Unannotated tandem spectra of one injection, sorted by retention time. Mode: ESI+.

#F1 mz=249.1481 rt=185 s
(135.0803 100), (107.0857 59), (163.0752 47), (121.1010 23), (137.0594 20), (161.0958 19), (249.1472 14), (131.0858 13), (93.0703 13), (123.0442 11), (226.9546 11), (71.0496 11), (79.0547 11), (81.0703 11), (95.0858 10), (189.0907 6), (175.0751 6), (159.0805 6).

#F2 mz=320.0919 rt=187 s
(320.0916 100), (305.0680 15), (306.0717 5), (277.0721 3).

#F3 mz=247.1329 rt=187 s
(201.1272 100), (229.1221 95), (135.0804 80), (247.1328 56), (185.1323 49), (81.0703 39), (143.0854 39), (137.0597 38), (107.0857 25), (183.1169 25), (173.1327 23), (187.0756 20), (203.1426 19), (107.0493 16), (163.0752 15), (95.0858 14), (159.0807 14), (175.0753 13).

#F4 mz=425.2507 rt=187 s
(425.2509 100), (114.0916 23), (151.0389 5), (111.9287 3).

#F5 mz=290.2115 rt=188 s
(131.0855 100), (147.1167 87), (57.0706 76), (117.0700 63), (173.1323 57), (191.1428 51), (105.0701 41), (290.2113 38), (81.0704 35), (109.0651 30), (145.1011 30), (171.1167 29), (55.0549 26), (119.0856 25), (91.0546 24), (93.0702 22), (189.1275 19), (135.0806 19).

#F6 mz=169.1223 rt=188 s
(141.1272 100), (71.0860 50), (71.0497 41), (99.0807 41), (81.0703 17), (141.0547 12), (111.0442 10), (109.0288 7), (67.0548 7), (125.0597 7), (127.0389 7), (93.0337 6), (128.9713 5), (128.9507 5), (117.9597 4), (123.1165 4), (146.9815 4), (142.1311 4).

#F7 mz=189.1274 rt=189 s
(189.1271 100), (147.0803 74), (161.0960 39), (119.0857 34), (171.1167 32), (105.0701 23), (161.1325 22), (129.0699 17), (143.0850 17), (69.0341 16), (133.1007 15), (91.0543 12), (133.0642 11), (147.1163 11), (93.0702 9), (145.1004 9), (161.0593 8), (81.0702 8).

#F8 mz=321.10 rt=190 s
(305.0679 100), (306.0713 34), (277.0725 19).

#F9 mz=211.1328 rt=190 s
(81.0703 100), (147.1167 98), (119.0855 61), (123.1168 52), (105.0701 50), (91.0545 48), (157.1010 36), (121.1012 36), (67.0548 34), (107.0855 27), (175.1113 25), (133.1009 23), (69.0705 22), (97.0650 22), (79.0547 22), (93.0703 22), (109.0648 20), (95.0858 19).

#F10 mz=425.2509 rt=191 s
(425.2509 100), (114.0915 21), (260.0853 4), (112.0424 4), (107.1339 4), (230.9945 4), (141.1476 4).

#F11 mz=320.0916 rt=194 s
(320.0911 100), (305.0676 16), (306.0712 5), (277.0721 3).

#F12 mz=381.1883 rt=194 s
(381.1876 100), (114.0918 11), (95.0856 8), (65.0418 6), (126.1021 6), (105.1337 5), (66.0458 5).

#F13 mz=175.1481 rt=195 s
(175.1478 100), (119.0855 54), (133.1010 52), (81.0702 49), (105.0700 30), (95.0858 19), (107.0857 14), (147.1167 12), (91.0545 9), (69.0703 9), (93.0702 8), (55.0547 5), (64.8922 4), (157.1007 3).

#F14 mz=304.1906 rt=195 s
(69.0340 100), (175.1115 18), (74.0969 13), (231.1012 12), (203.1064 11), (187.0749 9), (159.0803 5), (143.0850 5).

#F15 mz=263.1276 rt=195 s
(93.0702 100), (137.0594 96), (217.1220 78), (83.0495 67), (125.0596 65), (199.1112 53), (153.0542 41), (189.1269 40), (171.1167 38), (235.1318 29), (151.0751 26), (181.1007 26), (81.0703 24), (95.0856 21), (127.0390 21), (139.0388 20), (175.0750 19), (161.1323 19).

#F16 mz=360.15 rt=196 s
(137.0595 100), (138.0629 14), (131.0490 14), (291.1008 5), (163.0747 5), (281.0684 4).

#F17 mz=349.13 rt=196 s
(333.0979 100), (349.1258 65), (332.0911 60), (304.0959 43), (334.1021 34), (318.0749 26), (305.0987 17), (319.0788 11), (316.0934 8), (315.0886 6), (114.0913 6).

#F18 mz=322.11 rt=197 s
(322.1065 100), (307.0829 74), (306.0749 59), (278.0801 35), (308.0860 6), (292.0597 5), (279.0830 3).

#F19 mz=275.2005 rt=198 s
(275.2000 100), (133.1010 94), (147.1166 84), (105.0700 83), (119.0855 71), (81.0702 49), (145.1009 41), (93.0700 38), (91.0546 38), (95.0858 37), (131.0855 37), (67.0548 35), (107.0857 29), (69.0703 26), (159.1161 26), (161.1327 24), (79.0546 24), (55.0548 24).

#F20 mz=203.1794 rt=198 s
(147.1167 100), (203.1793 87), (133.1012 70), (95.0858 70), (105.0701 66), (119.0857 57), (109.1014 45), (161.1321 41), (107.0855 34), (81.0704 28), (121.1011 23), (84.9600 21), (69.0703 19), (93.0700 18), (91.0545 15), (123.1166 15), (175.1480 7), (135.1166 7).

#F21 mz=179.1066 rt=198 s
(137.0596 100), (179.1065 56), (133.1012 22), (81.0703 20), (134.9560 20), (161.0959 19), (174.9847 17), (155.9746 15), (105.0701 13), (109.0651 13), (150.9507 12), (147.0440 9), (91.0545 7), (95.0857 7), (119.0853 6), (152.9667 6), (107.0857 6), (109.1013 5).

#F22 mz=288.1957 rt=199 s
(107.0494 100), (79.0547 62), (121.0649 29), (145.1011 15), (105.0701 14), (57.0705 10), (117.0699 9), (143.0854 8), (189.1274 7), (135.0439 6), (147.1168 6), (147.0803 5), (129.0699 5), (91.0548 5), (131.0854 5), (95.0494 5), (169.1011 5), (187.1118 4).

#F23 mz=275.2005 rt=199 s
(133.1011 100), (105.0701 73), (119.0856 66), (275.2004 61), (147.1167 54), (91.0546 45), (81.0703 40), (107.0857 36), (93.0702 33), (95.0858 30), (67.0548 29), (145.1010 25), (121.1012 24), (55.0549 23), (79.0547 23), (69.0704 20), (109.1014 19), (131.0856 19).

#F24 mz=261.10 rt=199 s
(227.0574 100), (245.0679 64), (228.0609 31), (246.0712 22), (216.0653 14).

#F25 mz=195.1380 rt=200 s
(81.0703 100), (135.1167 59), (93.0702 56), (67.0548 55), (133.1011 48), (95.0858 45), (91.0546 31), (107.0857 30), (79.0547 29), (159.1165 23), (149.1324 23), (195.1380 22), (81.0339 19), (69.0704 18), (118.9250 17), (177.1275 16), (90.9481 15), (131.0855 14).

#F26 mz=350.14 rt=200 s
(350.1382 100), (334.1065 30), (335.1141 16), (306.1123 6), (64.0140 3), (333.0954 2), (305.1024 1).

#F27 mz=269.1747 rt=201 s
(81.0703 100), (67.0548 70), (93.0702 67), (107.0857 40), (79.0547 33), (69.0704 30), (57.0341 29), (149.1325 27), (95.0858 25), (121.1013 23), (83.0860 22), (159.1167 22), (133.1013 19), (97.0650 18), (135.1168 16), (91.0545 15), (131.0855 13), (55.0550 12).

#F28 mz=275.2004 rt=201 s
(133.1011 100), (275.2003 90), (119.0856 78), (105.0701 71), (147.1167 62), (81.0703 46), (91.0546 43), (93.0701 39), (107.0858 35), (145.1011 30), (95.0858 27), (67.0548 26), (159.1168 25), (121.1011 23), (55.0549 22), (79.0546 21), (69.0705 19), (131.0856 19).

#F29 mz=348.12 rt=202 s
(348.1228 100), (333.0991 57), (332.0916 39), (304.0968 24), (318.0757 16), (315.0887 7), (334.1028 6), (199.0236 4), (316.0959 3), (121.1014 3), (173.0960 3), (305.0977 2).

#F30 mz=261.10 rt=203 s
(227.0574 100), (245.0679 67), (228.0611 31), (246.0713 21), (216.0653 14), (217.0690 4).

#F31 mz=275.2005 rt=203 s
(133.1011 100), (275.2001 83), (105.0700 78), (119.0855 73), (147.1166 67), (81.0703 49), (93.0702 46), (91.0545 44), (107.0857 38), (95.0858 34), (145.1010 30), (67.0548 29), (79.0546 29), (121.1011 26), (69.0704 25), (131.0852 23), (159.1165 21), (55.0549 21).

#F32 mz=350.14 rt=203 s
(350.1383 100), (334.1058 34), (335.1139 16), (317.0687 10), (306.1120 7), (333.0951 6), (305.1016 5), (199.0237 5), (335.0773 4), (81.0701 3), (319.0788 2), (114.0916 1), (119.0852 1).

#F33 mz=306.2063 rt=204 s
(248.1643 100), (230.1538 62), (202.1591 34), (105.0704 16), (57.0705 15), (131.0857 14), (249.1680 13), (146.0962 5).

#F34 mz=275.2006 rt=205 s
(275.2006 100), (133.1012 97), (105.0702 89), (119.0857 81), (147.1168 76), (91.0546 48), (81.0703 47), (93.0702 37), (95.0858 35), (107.0858 34), (159.1167 32), (145.1012 31), (131.0855 31), (67.0548 27), (69.0704 26), (121.1013 25), (79.0547 23), (161.1325 23).

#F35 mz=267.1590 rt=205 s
(137.0597 100), (107.0858 12), (111.0442 12), (203.1421 7), (138.0629 6), (185.1323 5), (81.0704 5), (249.1483 5), (175.1484 5).

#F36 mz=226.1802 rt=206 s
(180.1746 100), (83.0860 86), (81.0704 67), (95.0859 55), (97.1016 52), (163.1481 50), (107.0859 48), (121.1014 45), (226.1805 37), (69.0705 31), (93.0702 30), (67.0549 27), (55.0549 23), (97.0651 23), (57.0706 21), (181.1587 18), (111.0805 17), (100.0760 17).

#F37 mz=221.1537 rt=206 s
(137.0597 100), (175.1481 17), (161.0960 16), (81.0704 15), (111.0443 12), (203.1430 11), (95.0859 9), (109.0652 9), (147.1169 7), (109.1014 7), (185.1325 7), (93.0702 7), (133.1013 6), (107.0858 6), (119.0856 6), (55.0549 5), (138.0625 5), (151.0755 4).

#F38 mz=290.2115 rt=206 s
(131.0856 100), (81.0704 94), (57.0706 76), (167.1304 68), (166.1228 41), (68.0627 39), (123.0806 38), (67.0548 31), (110.0604 28), (159.0804 28), (105.0702 22), (91.0546 19), (95.0496 18), (147.1167 17), (129.0699 17), (152.1074 16), (93.0701 16), (175.1115 16).

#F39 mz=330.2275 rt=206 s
(199.0237 100), (153.0180 51), (189.1125 35), (137.0598 24), (151.0752 20), (249.1477 9), (267.1566 6), (264.2359 5), (147.1182 4).

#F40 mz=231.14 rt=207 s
(215.0576 100), (216.0609 26), (231.1361 10), (185.1326 8), (107.0858 8), (213.1271 6), (137.0598 5).

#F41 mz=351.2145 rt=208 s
(351.2136 100), (107.0860 6), (81.0701 5), (60.0448 4), (335.1117 4), (91.0545 4), (92.1231 4), (334.1048 4), (347.9142 4), (119.0857 4), (75.8903 3).

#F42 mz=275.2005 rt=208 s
(275.2001 100), (133.1011 82), (105.0700 80), (147.1167 80), (119.0855 79), (91.0545 50), (95.0858 40), (81.0703 38), (93.0703 35), (131.0855 30), (145.1009 27), (67.0547 27), (107.0857 26), (159.1171 26), (69.0704 25), (79.0548 25), (121.1011 25), (161.1325 21).

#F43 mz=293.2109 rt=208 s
(81.0703 100), (67.0548 65), (107.0858 63), (95.0858 63), (119.0858 60), (93.0703 57), (95.0495 56), (109.1014 49), (275.2005 46), (147.1170 45), (131.0856 44), (91.0548 44), (133.1011 44), (105.0702 42), (121.1013 41), (55.0550 37), (69.0704 36), (79.0547 36).

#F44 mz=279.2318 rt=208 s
(81.0704 100), (95.0859 91), (67.0548 67), (109.1013 60), (149.0230 36), (121.1012 32), (93.0701 32), (107.0856 28), (135.1168 28), (123.1170 27), (69.0704 25), (83.0858 16), (279.2307 16), (55.0549 16), (79.0547 14), (161.1324 13), (105.0700 12), (149.1324 11).

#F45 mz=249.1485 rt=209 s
(137.0596 100), (107.0858 15), (81.0703 12), (111.0442 8), (79.0547 8), (109.0649 7), (135.0804 5), (185.1323 5), (138.0632 5), (151.0752 4).

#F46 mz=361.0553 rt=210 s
(361.0550 100), (346.0314 74), (315.0491 34), (330.0366 27), (331.0067 5), (343.0453 5), (312.0258 4), (328.0210 4), (347.0351 4), (300.0261 3), (301.0349 3).

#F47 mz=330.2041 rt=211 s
(199.0235 100), (330.2039 82), (153.0179 41), (229.0854 34), (189.1117 21), (269.1170 20), (151.0751 15), (230.0900 11), (121.1010 5), (171.0285 5), (69.0341 4), (181.0129 4), (125.0230 4), (203.1063 4).

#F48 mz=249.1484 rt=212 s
(137.0596 100), (81.0704 16), (107.0858 16), (79.0546 10), (109.0651 10), (111.0443 8), (93.0702 7), (67.0547 5), (151.0753 5), (161.0960 5), (95.0861 5), (119.0857 5), (133.1015 5), (138.0634 5), (203.9388 4).

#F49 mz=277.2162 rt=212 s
(93.0703 100), (107.0857 69), (81.0703 67), (67.0548 56), (277.2160 50), (121.1012 49), (135.1168 47), (95.0859 47), (79.0547 42), (111.0806 37), (133.1012 34), (105.0702 33), (149.1325 33), (91.0546 31), (83.0860 31), (71.0861 31), (69.0705 31), (55.0549 30).

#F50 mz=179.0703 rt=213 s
(161.0596 100), (133.0648 44), (179.0704 28), (151.0753 8), (105.0701 7), (162.0631 5).

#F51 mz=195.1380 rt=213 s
(81.0703 100), (93.0702 72), (135.1168 62), (67.0548 53), (133.1012 46), (95.0858 46), (79.0547 32), (107.0857 31), (91.0546 31), (149.1324 30), (159.1167 26), (195.1380 25), (177.1273 23), (81.0340 21), (69.0704 20), (97.0650 16), (117.0700 16), (131.0854 16).

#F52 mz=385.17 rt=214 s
(267.0675 100), (229.0519 58), (245.0469 53), (285.0782 43), (341.1260 32), (349.1459 29), (257.0831 24), (294.0883 24), (237.0568 14), (241.0519 13), (255.0678 13), (201.0363 13), (249.0566 12), (283.0622 11), (265.0516 11), (227.0357 10), (295.0925 8), (203.0940 8).

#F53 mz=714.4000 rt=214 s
(267.0677 100), (349.1462 48), (285.0783 36), (245.0470 30), (367.1567 30), (257.0836 10), (266.0578 7), (229.0522 6), (271.0627 6), (268.0705 5).

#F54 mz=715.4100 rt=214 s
(267.0678 100), (349.1461 47), (245.0471 41), (285.0782 37), (367.1567 25), (268.0708 13), (257.0834 12), (350.1489 10), (229.0521 8), (271.0624 7), (368.1594 6), (266.0580 5), (286.0815 5).

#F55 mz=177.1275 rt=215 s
(177.1274 100), (159.1168 36), (93.0703 28), (133.1012 24), (81.0704 19), (149.1324 14), (131.0856 13), (117.0701 12), (79.0547 11), (107.0858 11), (67.0549 10), (91.0546 10), (135.1169 8), (121.1013 7), (105.0701 7), (135.0805 6), (95.0494 5), (97.0652 5).

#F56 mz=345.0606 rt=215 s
(313.0341 100), (330.0368 94), (345.0603 74), (285.0391 13), (314.0390 12), (315.0131 11), (331.0399 7), (329.0291 5).

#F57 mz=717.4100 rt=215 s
(247.0474 100), (267.0677 97), (199.0261 92), (189.0055 90), (203.0212 67), (158.9950 67), (185.0107 66), (268.0706 64), (245.0473 56), (269.0686 54), (174.9899 45), (351.1482 44), (285.0780 36), (350.1489 36), (349.1463 35), (241.0734 35), (287.0792 30), (369.1584 30).

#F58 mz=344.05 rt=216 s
(313.0342 100), (330.0369 96), (315.0133 12), (285.0392 11), (329.0293 10), (301.0342 6), (314.0419 6).

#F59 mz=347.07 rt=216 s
(314.0376 100), (331.0403 95), (315.0407 33), (332.0423 27), (347.0659 22), (316.0156 13), (286.0425 12), (313.0331 12), (330.0350 10).

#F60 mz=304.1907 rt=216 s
(123.0442 100), (95.0496 97), (107.0494 81), (143.0856 22), (171.0806 20), (131.0493 19), (137.0598 16), (121.0286 16), (129.0701 13), (145.0646 11), (74.0970 11), (57.0705 8), (79.0546 8), (135.0441 8), (189.0912 8), (161.0963 7), (157.1012 7), (169.1013 7).

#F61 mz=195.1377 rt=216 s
(81.0703 100), (93.0702 66), (135.1167 62), (67.0548 54), (95.0857 45), (133.1010 45), (91.0545 33), (107.0856 31), (149.1322 30), (79.0546 28), (159.1166 24), (195.1377 24), (81.0339 19), (177.1270 19), (117.0699 17), (131.0854 17), (69.0704 17), (83.0859 15).

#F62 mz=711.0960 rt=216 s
(345.0598 100), (330.0355 37), (313.0336 29), (346.0634 21), (189.0056 8), (319.0835 8), (314.0371 8), (252.0807 6), (167.0367 6), (247.0461 6), (270.0738 6), (59.0818 6), (398.2340 5), (440.9427 5).

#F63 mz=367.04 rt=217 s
(245.0470 100), (243.0309 18), (246.0496 13), (227.0370 12), (348.0866 9), (225.0205 7), (215.0362 6), (93.0704 6), (72.9375 6), (107.0863 4).

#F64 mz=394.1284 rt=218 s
(305.0679 100), (394.1283 86), (320.0913 72), (98.0968 31), (319.0835 27), (311.1172 15), (318.0759 14), (306.0711 9), (321.0941 7), (304.0592 6), (182.1535 5), (290.0814 5).

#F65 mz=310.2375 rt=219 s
(57.0705 100), (119.0856 78), (167.1303 61), (93.0702 60), (107.0857 53), (105.0701 53), (81.0703 52), (107.0493 52), (91.0545 50), (133.1011 50), (57.0342 50), (147.0802 49), (67.0548 47), (71.0496 45), (79.0547 43), (95.0858 38), (166.1224 36), (131.0853 36).

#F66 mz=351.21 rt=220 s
(351.2137 100), (81.0701 8), (109.1015 7), (119.0854 6), (93.0704 6), (95.0856 6), (147.1166 5), (173.1318 5), (121.1012 4), (131.0852 4), (97.0650 4), (145.1008 4), (124.0777 3), (67.0546 3), (95.0494 3), (253.1267 3), (83.0492 3), (111.9102 3).

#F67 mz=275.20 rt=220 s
(133.1012 100), (275.1999 86), (119.0856 80), (105.0701 78), (147.1167 53), (81.0702 46), (91.0546 40), (131.0855 39), (93.0701 36), (145.1009 35), (95.0860 34), (107.0856 31), (67.0548 31), (159.1167 25), (79.0548 24), (121.1010 22), (109.1015 20), (55.0548 20).

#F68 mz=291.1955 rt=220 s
(81.0704 100), (131.0855 85), (133.1013 61), (161.0959 59), (109.0651 54), (273.1848 53), (57.0705 52), (135.0804 51), (105.0701 51), (91.0546 50), (147.1166 49), (117.0698 48), (79.0547 47), (147.0805 47), (93.0703 46), (119.0858 41), (145.1012 41), (149.0962 40).

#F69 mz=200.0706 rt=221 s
(200.0704 100), (185.0470 13), (186.0505 3).

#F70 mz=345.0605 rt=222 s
(313.0339 100), (330.0367 90), (345.0601 73), (285.0390 12), (314.0388 12), (315.0131 11), (331.0397 8), (329.0289 7), (301.0332 4).

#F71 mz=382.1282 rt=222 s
(339.1099 100), (292.0728 62), (354.1335 27), (201.0784 20), (305.1045 16), (323.0904 12), (340.1129 8), (364.1175 6), (293.0762 6), (308.0663 5).

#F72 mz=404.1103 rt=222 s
(404.1099 100), (330.0488 12), (114.0913 8), (350.3079 6), (389.0843 6), (247.1575 5), (57.0786 5).

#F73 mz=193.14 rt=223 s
(119.0492 100), (120.0524 15), (193.1415 11), (100.0759 8), (72.0449 4).

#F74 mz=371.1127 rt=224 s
(164.0831 100), (209.0444 54), (163.0753 31), (131.0492 18), (103.0545 17), (207.0287 16), (149.0595 10), (107.0494 10), (135.0805 7), (165.0891 6), (233.0449 6), (148.0521 4).

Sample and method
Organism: Euphorbiaceae
Mass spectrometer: Q-Exactive Plus
Preparation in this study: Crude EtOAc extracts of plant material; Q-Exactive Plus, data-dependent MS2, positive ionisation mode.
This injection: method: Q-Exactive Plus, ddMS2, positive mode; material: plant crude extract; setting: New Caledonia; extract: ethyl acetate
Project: New Caledonian Euphorbiaceae part1
